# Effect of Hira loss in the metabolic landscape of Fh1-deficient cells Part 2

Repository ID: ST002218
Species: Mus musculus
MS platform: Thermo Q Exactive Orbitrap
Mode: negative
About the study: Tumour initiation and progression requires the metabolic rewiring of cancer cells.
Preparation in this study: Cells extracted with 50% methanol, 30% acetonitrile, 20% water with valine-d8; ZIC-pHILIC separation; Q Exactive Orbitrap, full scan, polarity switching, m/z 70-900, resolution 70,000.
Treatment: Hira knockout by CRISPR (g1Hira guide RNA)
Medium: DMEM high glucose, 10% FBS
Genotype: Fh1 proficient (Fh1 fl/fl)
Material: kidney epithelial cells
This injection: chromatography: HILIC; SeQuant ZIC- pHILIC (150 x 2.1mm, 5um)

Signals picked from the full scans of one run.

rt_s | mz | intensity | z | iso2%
282 | 130.102 | 1.1e5 | - | -
284 | 168.028 | 1.9e5 | - | -
284 | 146.038 | 9.6e4 | - | -
284 | 245.971 | 8.7e4 | - | -
284 | 380.132 | 6.8e4 | - | -
285 | 96.970 | 5.5e5 | - | -
285 | 293.099 | 3.5e5 | - | -
285 | 315.081 | 2.9e5 | - | -
285 | 209.042 | 1.2e5 | - | -
285 | 240.144 | 1.1e5 | - | -
285 | 223.109 | 7.8e4 | - | -
286 | 85.030 | 5.9e5 | - | -
286 | 129.056 | 3.8e5 | - | -
286 | 231.024 | 2.5e5 | - | -
286 | 146.040 | 2.0e5 | - | -
286 | 335.090 | 1.5e5 | - | -
286 | 355.098 | 1.1e5 | - | -
286 | 117.039 | 8.8e4 | - | -
288 | 148.041 | 6.9e5 | 1 | -
288 | 267.074 | 1.5e5 | - | -
288 | 146.054 | 8.7e4 | - | -
288 | 551.242 | 8.1e4 | - | -
288 | 210.044 | 7.1e4 | - | -
289 | 272.019 | 8.0e4 | - | -
289 | 239.112 | 7.4e4 | - | -
290 | 320.011 | 1.6e5 | - | -
290 | 384.178 | 1.6e5 | 1 | -
290 | 169.066 | 1.1e5 | - | -
291 | 146.060 | 1.8e5 | - | -
291 | 146.064 | 1.6e5 | - | -
291 | 146.028 | 1.6e5 | - | -
291 | 219.186 | 1.4e5 | - | -
291 | 146.030 | 1.4e5 | - | -
291 | 166.062 | 7.1e4 | - | -
293 | 350.121 | 1.6e5 | - | -
293 | 283.068 | 8.7e4 | - | -
293 | 153.092 | 8.0e4 | - | -
294 | 126.987 | 7.9e4 | - | -
294 | 570.220 | 6.9e4 | - | -
295 | 148.050 | 2.7e5 | - | -
295 | 219.098 | 2.1e5 | - | -
295 | 310.130 | 1.2e5 | - | -
295 | 490.110 | 1.1e5 | - | -
295 | 269.103 | 7.4e4 | - | -
296 | 340.132 | 1.5e5 | - | -
296 | 164.039 | 1.2e5 | - | -
296 | 170.082 | 1.2e5 | - | -
296 | 294.180 | 1.1e5 | - | -
296 | 286.138 | 9.2e4 | - | -
296 | 508.120 | 7.6e4 | - | -
296 | 429.183 | 7.0e4 | - | -
298 | 322.009 | 7.3e5 | 1 | 9
298 | 359.132 | 4.9e5 | 1 | 10
298 | 173.057 | 4.3e5 | - | -
298 | 100.041 | 3.1e5 | - | -
298 | 337.088 | 3.1e5 | 1 | 12
298 | 188.036 | 2.9e5 | - | -
298 | 297.095 | 2.9e5 | - | -
298 | 233.021 | 2.3e5 | - | -
298 | 115.921 | 2.2e5 | - | -
298 | 244.094 | 2.1e5 | - | -
298 | 367.118 | 1.8e5 | - | -
298 | 530.164 | 1.2e5 | - | -
298 | 139.007 | 1.1e5 | - | -
298 | 268.003 | 1.1e5 | - | -
298 | 122.976 | 8.8e4 | - | -
298 | 261.055 | 7.6e4 | - | -
298 | 316.140 | 7.6e4 | - | -
298 | 266.063 | 7.6e4 | - | -
299 | 116.929 | 3.6e5 | - | -
299 | 149.043 | 2.3e5 | - | -
299 | 244.032 | 1.2e5 | - | -
299 | 232.026 | 1.0e5 | - | -
299 | 167.035 | 7.4e4 | - | -
299 | 318.149 | 7.4e4 | - | -
300 | 307.167 | 1.3e5 | - | -
300 | 359.070 | 1.3e5 | - | -
300 | 219.164 | 1.1e5 | - | -
300 | 330.123 | 9.9e4 | - | -
300 | 343.064 | 9.2e4 | - | -
301 | 211.061 | 8.3e4 | - | -
303 | 121.051 | 4.9e5 | - | -
303 | 109.041 | 1.2e5 | - | -
303 | 83.025 | 1.2e5 | - | -
303 | 530.254 | 7.9e4 | - | -
304 | 467.184 | 1.5e5 | 1 | -
304 | 173.082 | 1.4e5 | - | -
305 | 112.052 | 4.5e5 | - | -
305 | 215.047 | 7.9e4 | - | -
306 | 444.199 | 1.4e5 | - | -
306 | 369.134 | 1.1e5 | - | -
306 | 101.057 | 7.1e4 | - | -
308 | 374.116 | 9.3e4 | - | -
308 | 421.169 | 6.9e4 | - | -
310 | 194.906 | 1.8e5 | - | -
311 | 128.072 | 1.0e5 | - | -
313 | 166.041 | 8.3e4 | - | -
314 | 73.030 | 8.4e5 | - | -
314 | 256.094 | 1.3e5 | - | -
314 | 436.153 | 1.2e5 | - | -
